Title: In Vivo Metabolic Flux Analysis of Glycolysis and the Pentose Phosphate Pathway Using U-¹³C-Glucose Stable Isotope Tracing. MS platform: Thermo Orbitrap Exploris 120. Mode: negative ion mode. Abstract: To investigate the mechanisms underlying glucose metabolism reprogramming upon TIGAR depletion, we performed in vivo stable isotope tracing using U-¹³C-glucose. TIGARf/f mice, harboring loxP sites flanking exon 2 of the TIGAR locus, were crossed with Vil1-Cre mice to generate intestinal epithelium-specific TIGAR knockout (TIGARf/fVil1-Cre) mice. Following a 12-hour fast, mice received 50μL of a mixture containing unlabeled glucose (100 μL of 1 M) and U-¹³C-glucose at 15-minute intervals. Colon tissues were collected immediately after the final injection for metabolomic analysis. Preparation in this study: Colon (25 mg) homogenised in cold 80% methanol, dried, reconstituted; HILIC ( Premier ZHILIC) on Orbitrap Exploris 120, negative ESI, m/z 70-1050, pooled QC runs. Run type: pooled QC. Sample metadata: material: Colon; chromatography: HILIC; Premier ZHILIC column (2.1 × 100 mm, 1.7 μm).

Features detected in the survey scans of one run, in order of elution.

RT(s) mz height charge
303 177.034 1.0e6 -
303 210.088 8.5e5 1
303 366.997 3.1e5 -
303 304.061 3.0e5 -
303 498.103 2.1e5 -
303 213.034 2.1e5 -
303 305.045 2.1e5 -
303 203.087 1.5e6 -
303 129.019 1.0e6 -
303 982.205 5.1e5 1
303 112.052 6.3e5 -
303 574.156 4.3e5 1
303 203.082 4.1e5 -
304 72.571 1.8e6 -
304 201.071 8.3e5 1
304 413.081 4.7e5 -
304 998.178 2.9e5 -
304 286.987 2.5e5 -
304 347.053 1.2e6 -
304 691.096 8.7e5 -
304 72.683 3.7e5 -
304 406.022 2.8e5 -
304 185.057 2.2e5 -
304 665.139 6.0e5 1
304 77.014 5.5e5 -
304 1022.184 5.4e5 1
304 424.033 3.2e5 -
304 1038.157 2.8e5 1
304 641.091 2.0e5 -
305 134.047 7.3e5 -
305 1000.203 4.3e5 1
305 1040.182 3.9e5 1
305 443.987 3.7e5 -
305 99.045 3.3e5 -
305 651.141 2.8e5 -
305 89.024 9.3e5 -
305 538.083 7.4e5 -
305 335.065 2.4e5 -
305 444.033 2.3e5 -
305 194.906 1.8e6 -
305 161.046 1.1e6 -
305 129.019 1.1e6 -
305 715.101 9.0e5 1
305 428.059 7.7e5 1
305 697.104 3.9e5 1
305 418.002 3.8e5 -
305 523.958 2.3e5 1
305 731.075 4.0e5 1
305 713.078 2.7e5 -
305 850.224 2.5e5 1
305 450.041 2.3e5 -
306 85.029 4.8e5 -
306 195.906 3.2e5 -
306 368.038 3.2e5 -
306 136.892 3.2e5 -
306 111.009 1.4e6 -
306 134.895 8.5e5 -
306 178.884 4.7e5 -
306 245.971 3.8e5 -
306 712.289 2.5e5 -
306 830.100 3.3e5 1
306 692.113 2.6e5 -
306 432.576 2.5e5 -
306 71.014 4.7e5 -
306 304.079 4.6e5 -
306 1031.147 2.2e5 1
307 195.051 1.3e6 -
307 147.030 9.4e5 1
307 991.167 3.1e5 1
307 460.025 3.0e5 -
307 480.030 2.5e5 -
307 744.105 2.4e5 -
307 73.567 2.3e5 -
307 288.888 1.8e6 1
307 969.185 1.1e6 1
307 146.046 1.0e6 -
307 1009.165 7.9e5 1
307 684.084 4.5e5 1
307 124.007 3.6e5 -
307 335.075 3.5e5 -
307 86.011 3.2e5 -
307 578.010 2.8e5 1
307 760.079 2.5e5 1
308 562.036 4.5e5 1
308 232.083 3.4e5 -
308 208.916 3.1e5 -
308 190.952 1.1e6 -
308 376.926 1.1e6 -
308 188.963 1.0e6 -
308 425.081 8.1e5 -
308 222.978 5.8e5 -
308 382.870 3.9e5 -
308 265.934 3.1e5 -
308 344.968 2.5e5 -
308 796.076 1.7e6 1
308 652.046 1.2e6 1
308 89.024 9.0e5 -
308 211.911 5.8e5 -
308 86.011 5.6e5 -
308 812.050 5.6e5 1
308 436.893 2.3e5 -
308 176.890 2.2e5 -
309 197.895 1.5e6 1
309 194.900 7.3e5 -
309 73.567 6.4e5 -
309 180.900 4.4e5 -
309 179.884 4.2e5 1
309 270.877 3.5e5 -
309 266.931 2.8e5 -
309 225.062 1.3e6 -
309 165.040 9.1e5 -
309 253.050 9.1e5 -
309 298.024 6.8e5 -
309 994.158 6.6e5 2
309 198.893 4.5e5 -
309 204.051 3.6e5 -
309 299.036 2.8e5 -
309 250.918 2.7e5 -
309 283.944 2.5e5 -
309 143.046 2.4e5 -
309 379.136 2.3e5 -
309 408.011 2.1e5 -
309 111.009 1.9e6 1
309 129.039 1.7e6 1
309 218.067 1.5e6 1
309 282.038 1.3e6 -
309 342.911 1.1e6 -
309 280.020 3.9e5 -
309 200.056 3.6e5 -
309 687.107 3.6e5 -
309 694.127 2.6e5 -
309 368.999 2.0e5 -
309 195.051 1.8e6 -
309 281.984 1.8e6 -
309 809.155 1.8e6 1
309 307.115 1.8e6 1
309 87.009 1.7e6 -
309 129.019 1.3e6 -
309 147.030 1.2e6 -
309 363.038 9.1e5 -
309 89.024 8.9e5 -
309 101.024 7.4e5 -
309 139.981 4.5e5 -
309 338.989 2.1e5 -
310 831.137 1.3e6 1
310 266.940 7.0e5 -
310 290.034 5.7e5 -
310 85.029 5.6e5 -
310 173.009 5.0e5 -
310 331.055 4.5e5 -
310 265.148 4.3e5 -
310 331.046 3.0e5 -
310 225.099 2.8e5 -
310 556.084 2.8e5 -
310 170.952 2.8e5 -
310 280.013 2.3e5 -
310 426.987 1.7e6 -
310 245.971 1.3e6 -
310 165.960 1.0e6 -
310 227.961 6.7e5 -
310 147.043 6.0e5 -
310 168.028 5.6e5 -
310 847.110 4.7e5 -
310 175.025 4.6e5 -
310 184.971 4.5e5 -
310 408.976 4.4e5 -
310 102.949 3.2e5 -
310 337.063 3.1e5 -
310 100.040 2.5e5 -
310 480.030 2.1e5 -
310 74.025 2.0e5 -
310 351.015 8.5e5 -
310 958.128 7.7e5 -
310 407.013 5.7e5 -
310 735.177 4.8e5 -
310 333.005 3.5e5 -
310 349.019 3.4e5 -
310 130.087 3.2e5 -
310 974.102 3.2e5 -
310 96.969 2.4e5 -
311 241.012 1.5e6 -
311 110.984 6.6e5 -
311 458.047 6.4e5 -
311 621.104 3.7e5 -
311 315.022 3.2e5 -
311 113.024 3.0e5 -
311 133.014 1.5e6 -
311 78.958 8.0e5 -
311 158.939 6.3e5 -
311 272.732 3.9e5 -
311 606.935 3.2e5 -
311 112.986 2.8e5 -
311 196.036 2.3e5 -
311 273.303 2.2e5 -
311 273.343 4.4e5 -
311 272.735 3.4e5 -
311 193.026 3.2e5 -
311 209.030 2.1e5 -
311 859.085 1.3e6 1
311 881.066 7.4e5 -
